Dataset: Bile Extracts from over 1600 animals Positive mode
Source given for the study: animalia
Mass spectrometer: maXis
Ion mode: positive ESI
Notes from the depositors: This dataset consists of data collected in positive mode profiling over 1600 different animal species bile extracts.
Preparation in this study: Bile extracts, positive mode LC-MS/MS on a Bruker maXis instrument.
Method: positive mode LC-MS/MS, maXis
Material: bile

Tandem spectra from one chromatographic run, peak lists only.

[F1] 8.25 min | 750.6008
mz;rel. int.
184.0728;9
189.0217;2
301.1413;17
302.1445;4
413.1559;2
413.2634;100
414.2670;31
415.2689;4

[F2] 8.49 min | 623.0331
mz;rel. int.
331.9527;17
393.9732;43
413.9758;11
415.9788;15
455.9876;13
475.9951;25
477.9908;43
540.0034;93
558.0153;27
623.0304;100

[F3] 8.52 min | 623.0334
mz;rel. int.
331.9574;17
393.9716;27
415.9712;20
455.9793;19
475.9964;37
477.9877;38
540.0085;100
541.0108;19
558.0182;39
623.0352;98

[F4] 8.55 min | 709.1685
mz;rel. int.
184.0738;100
185.0779;17
186.0788;9
200.9574;7
226.9521;11
707.0056;12
707.1708;63
707.4399;10
707.5019;7
709.1708;39

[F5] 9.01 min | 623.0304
mz;rel. int.
393.9714;23
415.9644;14
455.9890;28
457.9801;15
475.9861;24
477.9904;38
540.0064;100
540.9951;16
558.0231;34
623.0352;89

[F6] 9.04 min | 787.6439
mz;rel. int.
184.0720;38
226.9550;3
405.2205;3
405.3099;100
406.3134;28
407.3168;4
423.3188;23
424.3159;4
446.3452;4
447.3394;3

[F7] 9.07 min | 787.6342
mz;rel. int.
184.0748;82
200.9531;4
216.9201;5
226.9508;6
405.3099;100
406.3152;24
423.3188;17
424.3265;6
446.3429;7
649.5224;4

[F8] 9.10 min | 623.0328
mz;rel. int.
216.9263;22
226.9450;23
393.9724;20
413.9718;22
415.9697;24
455.9855;32
477.9910;49
540.0085;100
558.0146;28
623.0275;81

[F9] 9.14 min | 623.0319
mz;rel. int.
158.9641;27
226.9572;26
393.9619;24
413.9730;27
455.9613;27
475.9935;26
477.9812;38
540.0076;92
558.0154;45
623.0331;100

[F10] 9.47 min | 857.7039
mz;rel. int.
216.9226;21
226.9502;44
294.9362;12
369.2374;30
370.2487;13
429.2962;25
489.3117;21
489.3527;51
490.3574;18
857.6974;100

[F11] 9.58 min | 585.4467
mz;rel. int.
135.0075;3
158.9650;8
175.0354;4
176.0738;4
216.9232;4
226.9493;6
250.9876;3
529.3741;7
581.2668;3
585.4473;100

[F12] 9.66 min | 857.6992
mz;rel. int.
200.9516;6
216.9244;14
226.9508;20
270.9795;7
369.2369;25
370.2419;12
429.2889;18
489.3548;41
490.3558;22
857.6905;100

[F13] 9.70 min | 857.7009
mz;rel. int.
216.9229;7
226.9543;14
362.9253;5
369.2296;17
370.2443;10
429.3008;7
489.3588;31
490.3521;7
797.6003;4
857.6915;100

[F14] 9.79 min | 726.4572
mz;rel. int.
685.4333;100
686.2847;2
686.4363;46
687.4408;11

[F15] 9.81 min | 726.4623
mz;rel. int.
685.4338;100
686.4374;49
687.4419;10

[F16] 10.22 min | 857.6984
mz;rel. int.
226.9483;48
243.9390;15
369.2245;52
369.2412;62
370.2091;20
429.2956;47
430.3117;19
489.3538;100
490.3706;22
855.6960;17

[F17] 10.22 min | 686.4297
mz;rel. int.
135.0076;10
190.9251;10
226.9475;8
300.0641;15
317.1970;37
319.1804;12
319.2171;29
359.0213;15
393.3015;12
686.4330;100

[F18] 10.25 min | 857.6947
mz;rel. int.
200.9600;6
216.9281;10
226.9506;15
369.2391;33
429.2790;7
429.3092;8
489.3536;29
490.2990;7
490.3640;10
857.6992;100

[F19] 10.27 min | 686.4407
mz;rel. int.
135.0043;12
216.9259;19
226.9517;12
280.9872;16
296.8700;12
317.1460;14
317.2041;74
320.2240;10
617.5138;16
686.4344;100

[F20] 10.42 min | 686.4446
mz;rel. int.
296.9934;7
301.1714;7
317.2058;78
318.2143;20
319.2150;9
500.9296;7
618.4892;10
624.8193;7
686.4368;100

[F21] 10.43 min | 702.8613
mz;rel. int.
158.9645;26
176.0728;5
184.0789;11
226.8881;5
226.9525;100
227.9570;6
294.9448;6
362.9225;8
429.0262;7

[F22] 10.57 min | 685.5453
mz;rel. int.
161.1326;3
193.1892;2
216.9248;3
226.9497;4
317.1497;8
317.2057;100
318.2029;20
319.1936;3
319.2110;4
685.5533;27

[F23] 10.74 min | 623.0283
mz;rel. int.
158.9668;34
331.9691;26
334.9451;28
416.9690;29
475.9970;40
477.9792;25
539.9964;89
558.0084;30
558.0399;28
623.0243;100

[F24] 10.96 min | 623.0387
mz;rel. int.
158.9623;38
289.9388;41
352.9642;33
455.9867;60
475.9120;37
477.9574;36
477.9958;43
540.0114;99
620.4868;36
623.0408;100

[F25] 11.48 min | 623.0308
mz;rel. int.
212.9958;36
226.9599;32
249.9030;34
280.9962;34
285.9460;33
393.9835;51
476.0039;33
477.9906;46
539.9920;100
621.4216;38

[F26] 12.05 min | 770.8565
mz;rel. int.
158.9656;12
226.9066;3
226.9525;100
227.9568;9
294.9395;10
298.9943;3
362.9196;10
430.9045;4
500.9703;3
639.5355;3

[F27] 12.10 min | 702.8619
mz;rel. int.
158.9663;25
162.0485;2
200.9475;4
226.9507;100
227.9507;2
294.9363;7
362.9247;12
430.9189;3

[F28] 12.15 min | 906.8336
mz;rel. int.
146.9789;6
158.9648;18
226.9509;100
227.9585;5
294.9384;16
362.9252;23
430.9182;22
652.6069;5
776.5756;4
835.6417;4

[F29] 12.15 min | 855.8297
mz;rel. int.
158.9662;10
184.0794;8
200.9474;17
226.9520;100
243.9447;45
310.9292;7
362.9280;25
379.9129;14
430.9214;13
498.8921;7

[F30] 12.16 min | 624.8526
mz;rel. int.
158.9642;16
200.9527;18
216.9244;26
226.9491;26
393.9760;9
477.9876;7
540.0022;18
621.8818;8
622.0330;100
623.0305;21

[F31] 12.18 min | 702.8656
mz;rel. int.
158.9635;33
184.0725;18
226.9520;100
227.9545;3
294.9414;8
362.9296;10
430.8990;4

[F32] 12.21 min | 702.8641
mz;rel. int.
158.9649;16
184.0729;7
226.9518;100
227.9572;3
294.9396;5
362.9240;10
430.9091;5

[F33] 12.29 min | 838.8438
mz;rel. int.
146.9812;11
184.0734;18
226.9523;100
362.9235;26
430.9144;23
652.5977;30
653.6030;12
776.5832;15
777.6017;16
835.6617;10

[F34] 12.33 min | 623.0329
mz;rel. int.
393.9740;30
413.9830;17
415.9724;14
455.9951;17
457.9773;13
475.9919;24
477.9934;48
540.0082;100
558.0115;26
623.0351;98

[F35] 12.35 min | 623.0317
mz;rel. int.
331.9587;16
351.9588;19
393.9651;23
415.9687;18
455.9912;22
475.9960;17
477.9893;38
540.0068;100
558.0102;30
623.0364;91

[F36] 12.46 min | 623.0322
mz;rel. int.
393.9725;26
413.9802;17
415.9721;15
455.9904;22
475.9864;20
477.9880;40
540.0055;100
541.0062;14
558.0134;34
623.0337;88

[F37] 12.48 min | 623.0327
mz;rel. int.
393.9703;23
413.9795;13
415.9659;15
455.9871;21
475.9948;25
477.9887;36
540.0057;100
541.0071;12
558.0134;33
623.0353;98

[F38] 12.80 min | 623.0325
mz;rel. int.
393.9704;26
413.9772;17
415.9719;15
455.9892;22
475.9919;24
477.9883;39
540.0072;100
541.0092;13
558.0175;34
623.0330;85

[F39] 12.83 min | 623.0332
mz;rel. int.
331.9510;16
393.9683;24
413.9771;18
415.9722;15
455.9886;24
475.9937;26
477.9908;44
540.0075;100
558.0162;35
623.0320;91

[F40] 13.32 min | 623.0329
mz;rel. int.
393.9701;20
413.9753;14
415.9727;15
455.9865;21
475.9920;23
477.9887;38
540.0060;100
541.0092;12
558.0179;34
623.0323;85

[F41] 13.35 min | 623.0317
mz;rel. int.
393.9705;22
413.9803;14
415.9747;17
455.9892;21
475.9942;26
477.9892;41
540.0070;100
541.0071;15
558.0173;34
623.0319;97

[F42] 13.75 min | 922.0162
mz;rel. int.
107.9742;5
301.1361;8
922.0110;100

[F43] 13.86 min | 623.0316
mz;rel. int.
393.9720;23
413.9751;17
415.9706;13
455.9843;19
475.9952;25
477.9888;39
540.0074;100
541.0071;12
558.0151;30
623.0320;87

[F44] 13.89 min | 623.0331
mz;rel. int.
393.9695;22
413.9756;16
415.9724;14
455.9867;21
475.9931;24
477.9883;36
540.0078;100
541.0079;14
558.0172;35
623.0311;87
